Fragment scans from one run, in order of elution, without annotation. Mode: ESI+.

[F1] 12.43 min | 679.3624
662.444 100
661.444 32
621.280 19
618.940 8
597.111 8
619.634 7
643.295 7
593.919 5
594.745 5
536.326 4
603.349 4
634.707 4
649.379 4

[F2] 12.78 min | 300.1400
283.279 100
282.096 99
254.224 36
242.295 27
168.093 27
142.917 19
203.219 16
240.056 15
200.022 13
196.055 13
145.187 13
214.168 12
215.020 7
177.067 7

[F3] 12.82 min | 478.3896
460.266 100
461.354 77
419.165 28
397.074 26
392.911 24
420.209 20
168.057 19
418.151 17
433.304 16
420.939 13
393.835 12
443.374 11
446.176 10
341.194 10

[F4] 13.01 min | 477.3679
460.323 100
445.445 77
427.386 57
459.372 55
419.134 22
417.130 19
458.436 16
417.999 14
441.362 13
301.229 10
361.103 10
283.276 10
399.153 9
357.132 9

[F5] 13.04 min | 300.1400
283.297 100
239.865 64
282.296 33
241.277 26
215.199 22
242.062 16
256.852 16
254.240 15
225.252 9
257.981 7
182.111 6
281.216 5
264.313 5
285.298 5

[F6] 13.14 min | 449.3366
431.391 100
389.223 46
391.109 35
290.189 35
432.321 34
366.863 25
142.140 23
430.725 23
392.136 20
393.191 19
433.040 19
413.258 18
365.152 18
291.183 13

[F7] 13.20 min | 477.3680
460.344 100
445.489 76
459.334 75
427.507 50
417.173 48
418.481 13
177.127 12
469.053 12
434.043 12
283.304 12
403.304 10
419.222 9
357.298 8
395.040 8

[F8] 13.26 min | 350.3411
171.093 100
218.095 85
86.098 35
168.156 7
332.187 7
144.129 5
154.149 5
143.119 5
182.192 4
247.285 4

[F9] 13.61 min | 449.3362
431.250 100
449.331 88
389.253 47
391.182 36
432.371 21
291.211 18
406.154 17
141.157 16
389.903 15
413.149 14
366.900 14
290.223 13
405.176 13
142.147 13

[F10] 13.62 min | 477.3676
164.920 100
128.953 95
357.146 95
167.993 84
310.243 34
278.218 31
168.998 30
334.864 27
133.086 26
277.215 26
309.246 24
445.199 21
184.062 18
280.051 17

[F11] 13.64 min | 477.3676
460.247 100
417.369 34
445.385 24
392.886 16
301.318 11
395.082 8
419.183 8
432.689 8
441.451 8
395.935 7
446.548 7
435.335 7
357.112 6
167.987 6

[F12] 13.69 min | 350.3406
171.151 100
218.117 91
332.158 14
112.084 7
182.134 7
144.148 7
333.271 5
143.092 5
154.124 4

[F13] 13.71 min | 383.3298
365.312 100
323.095 19
247.285 17
366.336 13
157.164 10
257.188 8
301.156 8
327.234 8
271.143 8
325.231 7
253.206 7
201.236 6
299.131 6
213.198 5

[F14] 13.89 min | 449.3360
449.343 100
431.415 86
389.094 37
391.000 23
141.170 18
290.156 17
367.004 15
433.000 15
291.167 15
289.242 15
390.102 14
404.706 13
413.412 11
440.502 11

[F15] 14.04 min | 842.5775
824.515 100
757.727 66
782.576 57
783.619 41
522.471 28
825.613 22
784.568 21
760.104 17
757.080 15
797.802 13
760.954 13
781.758 12
658.579 12
811.699 12

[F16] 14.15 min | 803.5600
219.176 100
220.134 81
786.549 45
221.130 18
785.717 17
730.404 13
203.129 6
204.088 5
729.316 5

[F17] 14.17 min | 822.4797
604.284 100
766.386 85
763.530 11
805.596 10
804.548 9
762.403 8
548.337 6
386.146 5
183.951 4
737.173 4

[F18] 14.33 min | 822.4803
604.324 100
804.426 96
763.557 71
766.390 70
805.659 56
762.780 30
764.672 24
737.357 22
740.651 22
184.087 19
742.913 19
739.712 16
577.634 16
794.618 15

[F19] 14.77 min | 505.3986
496.827 100
505.392 74
487.469 55
497.484 24
488.429 24
444.968 19
486.693 13
447.049 12
423.019 10
469.310 9
449.361 6
329.182 6
446.395 5
413.740 5

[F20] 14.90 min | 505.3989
496.790 100
487.520 38
497.432 30
493.537 16
488.418 15
445.379 11
486.446 10
329.217 9
447.224 8
438.753 7
434.386 7
446.457 6
407.276 6
431.346 5

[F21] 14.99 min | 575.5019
319.240 100
263.220 83
239.201 52
501.520 27
245.201 24
163.142 18
175.145 15
149.119 14
135.143 13
519.562 13
313.338 13
265.205 13
161.114 12
237.197 11

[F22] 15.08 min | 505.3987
496.941 100
487.390 46
488.265 37
499.214 11
444.752 7
468.282 7
361.287 7
428.924 6
431.169 6
446.330 5
491.703 5
229.196 4
109.009 4
421.094 4

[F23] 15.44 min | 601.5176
601.510 100
265.188 38
319.244 32
263.191 27
527.491 11
321.257 9
247.218 8
163.155 7
245.179 6
149.095 6
545.479 6
135.086 5
177.215 5
175.095 4

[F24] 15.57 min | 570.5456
272.259 100
225.174 46
254.253 19
328.267 14
496.505 13
135.066 10
553.405 9
149.110 6
371.198 6
271.240 5
123.101 5
137.167 5
207.186 4
121.076 4

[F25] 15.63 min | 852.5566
282.991 100
592.567 41
570.590 35
610.510 9

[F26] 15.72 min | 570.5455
272.309 100
225.173 49
514.296 23
254.304 21
328.312 15
496.570 15
135.158 9
553.527 8
271.276 7
149.149 6
371.236 5
121.150 5
137.150 5
163.014 3

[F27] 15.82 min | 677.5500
184.073 100
185.077 28
186.077 13

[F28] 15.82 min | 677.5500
184.075 100
185.052 28
186.062 12
659.596 11
658.569 4

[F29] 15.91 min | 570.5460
272.251 100
225.177 46
254.242 20
328.296 16
496.530 12
135.076 9
271.329 6
149.084 6
137.073 5
123.078 5
207.205 5
121.038 4
151.189 4
163.113 3

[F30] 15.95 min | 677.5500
184.073 100
185.077 31
186.077 14
125.000 4

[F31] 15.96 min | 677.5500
184.071 100
185.028 31
659.557 13
185.996 13

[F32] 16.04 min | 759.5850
741.547 100
700.519 96
504.013 93
701.519 78
570.622 77
742.580 73
430.083 72
184.156 71
280.942 67
503.076 63
431.069 62
635.427 48
661.468 47
699.587 45

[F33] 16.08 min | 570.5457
570.544 100
272.281 43
225.183 20
254.253 9
328.323 6
496.508 6
135.128 3
271.335 3
149.110 2
123.094 2
514.600 2
121.090 2
158.183 2
207.129 1

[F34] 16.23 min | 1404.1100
702.556 100
701.658 86
885.652 75
884.688 52
703.507 22
886.601 20
716.578 4
715.583 3
684.592 3

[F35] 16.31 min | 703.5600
184.029 100
185.041 27
685.550 11
186.016 9
684.515 7

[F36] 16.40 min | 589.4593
531.409 100
263.270 11
319.257 9
253.310 5
571.543 5
532.034 3
515.599 3

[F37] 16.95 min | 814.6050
631.469 100
184.073 78
146.981 38
609.486 18
755.460 11
754.490 9
239.861 4
656.154 4
291.836 4
409.239 4
144.141 4
105.895 4
543.959 4
475.675 4

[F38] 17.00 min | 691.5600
184.067 100
185.082 28
673.631 12
186.057 11
672.556 5

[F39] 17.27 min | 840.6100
782.652 100
781.624 57
627.660 46
802.617 37
780.694 23
603.583 18
624.420 14
657.590 9
803.658 8
184.125 6
804.701 5
769.913 4
654.686 4
756.796 4

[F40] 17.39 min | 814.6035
756.584 100
629.569 87
628.580 15
627.566 10
673.549 7
755.600 4

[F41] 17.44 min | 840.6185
782.586 100
655.539 13
781.649 11
780.696 7
599.538 4
804.639 4
627.453 3

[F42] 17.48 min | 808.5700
184.008 100
185.032 17
748.481 16
749.544 3
747.582 3

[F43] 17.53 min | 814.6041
756.496 100
629.536 68
628.634 14
673.435 12
627.539 8

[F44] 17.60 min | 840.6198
782.639 100
781.478 56
655.507 49
780.603 21
804.591 20
657.512 14
502.354 13
654.615 6
653.641 6
823.683 4
805.544 4
779.671 4
822.600 3

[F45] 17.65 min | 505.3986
496.981 100
505.392 63
487.415 40
488.376 18
499.588 14
266.257 11
445.257 10
469.426 6
474.827 6
239.138 6
447.381 6
249.052 5
417.194 5
411.758 5

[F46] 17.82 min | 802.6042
184.073 100
619.464 32
619.523 19
146.982 18
444.218 10
185.077 8
618.522 7
597.490 6
445.223 4
743.452 4

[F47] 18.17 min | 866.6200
808.592 100
807.616 13
848.632 12
522.742 3

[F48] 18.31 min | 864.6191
806.554 100
733.562 89
846.662 20
732.535 14
805.688 6
520.593 5
522.690 5
521.831 4

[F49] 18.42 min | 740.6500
184.064 100
185.025 26
722.698 16
186.044 10
710.888 6
599.495 5

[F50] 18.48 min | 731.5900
184.073 100
185.077 27
186.077 11

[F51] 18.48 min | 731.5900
184.046 100
185.087 27
713.703 20
186.107 13

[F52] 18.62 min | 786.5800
184.073 100
185.077 40
186.077 38
645.485 8
187.081 8
125.000 4

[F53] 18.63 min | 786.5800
184.057 100
743.507 45
185.061 41
186.038 39
645.544 33
187.046 11
663.652 4

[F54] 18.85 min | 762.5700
184.073 100
185.077 48
186.077 47
187.081 11
125.000 4

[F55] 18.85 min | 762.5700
184.012 100
185.021 57
186.055 51
187.102 14

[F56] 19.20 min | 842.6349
659.499 100
146.981 41
184.073 35
637.517 17
783.494 9
513.241 5
455.250 3

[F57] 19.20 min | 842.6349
783.553 100
784.642 30
659.529 13

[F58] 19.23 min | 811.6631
753.658 100
184.032 44
185.049 14
186.005 8
752.780 3

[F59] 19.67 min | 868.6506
810.620 100
309.314 19
307.234 17
808.591 17
809.526 16
832.465 4
683.704 4
685.450 3
305.332 3
529.326 3

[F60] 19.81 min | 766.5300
625.518 100
184.073 95
341.304 19
264.268 13
706.485 9
707.491 6
146.982 5

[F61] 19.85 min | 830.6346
184.073 100
647.558 73
771.550 19
146.982 13
185.077 12
646.555 10
830.625 4
124.999 3
647.455 3

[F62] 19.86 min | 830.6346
771.631 100
772.689 23
647.616 10
770.628 8
184.049 5
504.480 4
794.743 3

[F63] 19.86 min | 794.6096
735.531 100
184.070 74
611.532 19
736.486 4

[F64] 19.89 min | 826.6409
768.625 100
767.516 97
808.633 28
627.601 20
603.756 18
464.265 17
184.223 14
790.701 12
592.545 11
307.244 11
643.457 10
641.673 9
703.099 8
795.944 7

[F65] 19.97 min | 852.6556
794.596 100
793.528 60
792.685 13
833.843 13
816.677 9
795.543 7
767.588 6
464.551 5
524.447 5
809.652 5
490.329 4
526.645 4
478.156 4
835.033 4

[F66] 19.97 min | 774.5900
184.023 100
390.288 51
650.590 26
185.049 21
649.603 18
385.297 17
756.595 10
186.118 6

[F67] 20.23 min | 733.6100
184.073 100
185.076 27
186.077 10

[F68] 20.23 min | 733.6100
184.018 100
185.013 27
715.616 16
186.007 12

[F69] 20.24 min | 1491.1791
943.640 100
760.589 78
731.584 53
774.586 9
745.650 3

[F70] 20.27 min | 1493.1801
944.648 100
761.576 83
945.632 63
732.600 57
760.583 49
762.579 48
943.620 40
731.574 35
733.602 27
775.602 8
776.586 6
774.616 5

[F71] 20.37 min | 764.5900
184.073 100
186.077 45
185.077 45
187.081 10
125.000 4

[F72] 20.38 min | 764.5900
184.063 100
186.058 48
185.082 45
187.043 13

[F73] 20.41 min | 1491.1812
944.649 100
943.642 94
760.584 77
761.577 72
732.589 51
731.583 51
774.581 10
775.579 9
745.797 4
762.334 3

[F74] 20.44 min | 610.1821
355.070 100
221.084 46
281.051 36
266.999 33
400.984 24
285.009 23
149.045 16
147.065 14
299.062 11
415.037 10
239.095 7
326.966 6
418.995 4
344.976 4

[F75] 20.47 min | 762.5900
184.037 100
185.047 26
186.043 11

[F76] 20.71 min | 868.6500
810.646 100
808.703 21
502.364 20
809.637 15
584.313 7
307.316 4
506.400 4

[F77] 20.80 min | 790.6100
184.073 100
185.077 42
186.077 40
187.081 9
125.000 4

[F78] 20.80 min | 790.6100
184.070 100
185.059 43
186.050 36
187.094 7

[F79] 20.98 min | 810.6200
750.579 100
184.071 82
751.563 31
626.566 15
749.610 9
791.725 7
792.699 7
627.529 5
185.043 5
630.666 5

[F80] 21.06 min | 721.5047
184.073 100
185.077 30
186.077 23

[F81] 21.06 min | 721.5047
184.073 100
185.068 28
186.001 17
597.612 7
480.331 6
479.425 4
596.538 4

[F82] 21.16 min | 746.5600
605.564 100
184.071 74
604.618 23
185.050 9
603.589 8
728.672 7
727.636 4

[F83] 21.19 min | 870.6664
184.073 100
309.278 30
307.263 22
222.933 3
546.864 3
779.817 3
239.933 3

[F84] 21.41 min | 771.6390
184.048 100
753.649 15
711.558 12
712.558 3

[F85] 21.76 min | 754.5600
393.320 100
392.357 75
394.301 60
736.634 40
362.314 26
363.357 17
361.317 16
735.605 10

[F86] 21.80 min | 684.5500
339.245 100
667.530 58
429.069 26
311.218 11
385.253 11
649.539 9
293.178 7
355.051 5
430.055 4
341.008 3

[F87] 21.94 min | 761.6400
184.073 100
185.063 27
743.733 18
186.066 12

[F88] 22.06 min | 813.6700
184.062 100
794.748 22
185.061 17
795.799 8
753.636 6

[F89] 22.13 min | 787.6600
184.059 100
185.044 25
769.736 21
186.125 10

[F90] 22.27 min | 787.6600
184.059 100
185.046 21
769.732 19
186.032 8
768.656 5

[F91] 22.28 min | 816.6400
184.065 100
185.069 26
186.057 8

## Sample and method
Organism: Homo sapiens
Instrument: LTQ Velos ETD
Method: LC-MS/MS lipidomics positive mode
Clinical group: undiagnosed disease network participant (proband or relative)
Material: blood plasma
Dataset: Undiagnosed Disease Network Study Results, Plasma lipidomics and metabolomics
